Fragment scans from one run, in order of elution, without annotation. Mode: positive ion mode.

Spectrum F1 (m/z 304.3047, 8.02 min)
Peak m/z             RelativeIntensity
=========================================
91.055               62
92.059               26
104.049              27
157.099              34
173.091              33
200.123              25
205.189              29
210.113              34
212.235              100
228.086              33

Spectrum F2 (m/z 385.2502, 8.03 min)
Peak m/z             RelativeIntensity
=========================================
75.009               15
95.089               14
102.012              38
104.009              23
113.129              15
118.974              14
132.086              14
160.995              100
273.117              38
385.252              27

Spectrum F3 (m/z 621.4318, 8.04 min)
Peak m/z             RelativeIntensity
=========================================
100.076              30
255.155              34
340.352              36
340.379              36
347.180              29
505.193              32
513.421              31
535.485              30
578.168              30
619.410              100

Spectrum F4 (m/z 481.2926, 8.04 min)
Peak m/z             RelativeIntensity
=========================================
172.203              95
214.015              81
217.112              90
263.717              83
293.117              100
343.147              86
374.064              83
441.302              88
451.457              83
479.290              92

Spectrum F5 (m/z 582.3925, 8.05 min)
Peak m/z             RelativeIntensity
=========================================
90.059               7
106.067              7
107.073              10
122.096              100
123.093              18
124.087              78
125.091              18
155.072              6
403.267              7
481.284              9

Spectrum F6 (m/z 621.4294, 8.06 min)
Peak m/z             RelativeIntensity
=========================================
146.092              46
157.101              48
161.108              93
162.130              71
164.105              100
164.145              58
191.028              48
340.354              47
481.286              60
618.741              49

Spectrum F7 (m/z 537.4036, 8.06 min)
Peak m/z             RelativeIntensity
=========================================
129.988              63
135.111              52
149.020              52
161.100              53
172.856              52
282.275              85
291.115              68
347.175              83
481.281              100
516.837              54

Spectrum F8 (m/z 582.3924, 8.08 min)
Peak m/z             RelativeIntensity
=========================================
54.939               9
105.883              9
107.073              9
122.097              100
123.096              55
124.087              35
129.054              9
221.131              7
226.936              8
340.358              9

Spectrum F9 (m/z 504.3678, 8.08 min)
Peak m/z             RelativeIntensity
=========================================
121.104              53
174.143              58
184.892              100
291.109              81
311.132              51
341.107              51
347.186              77
348.186              47
374.387              61
501.382              57

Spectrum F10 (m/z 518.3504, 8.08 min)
Peak m/z             RelativeIntensity
=========================================
235.053              22
287.121              6
291.112              23
292.111              7
293.122              6
347.176              35
348.182              7
481.196              6
481.281              100
515.415              6

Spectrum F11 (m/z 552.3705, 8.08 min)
Peak m/z             RelativeIntensity
=========================================
52.964               33
184.113              30
328.222              33
460.441              31
481.285              75
511.294              65
512.284              92
512.316              39
550.628              100
552.372              33

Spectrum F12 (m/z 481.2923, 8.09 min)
Peak m/z             RelativeIntensity
=========================================
114.086              10
122.105              10
266.241              9
275.104              9
275.128              9
284.815              11
299.920              9
379.212              10
408.198              10
481.286              100

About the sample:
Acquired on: maXis
Dose: 10 µM
Extract: methanol
Run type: standard
Data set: NIH Pharmacologically Active Library
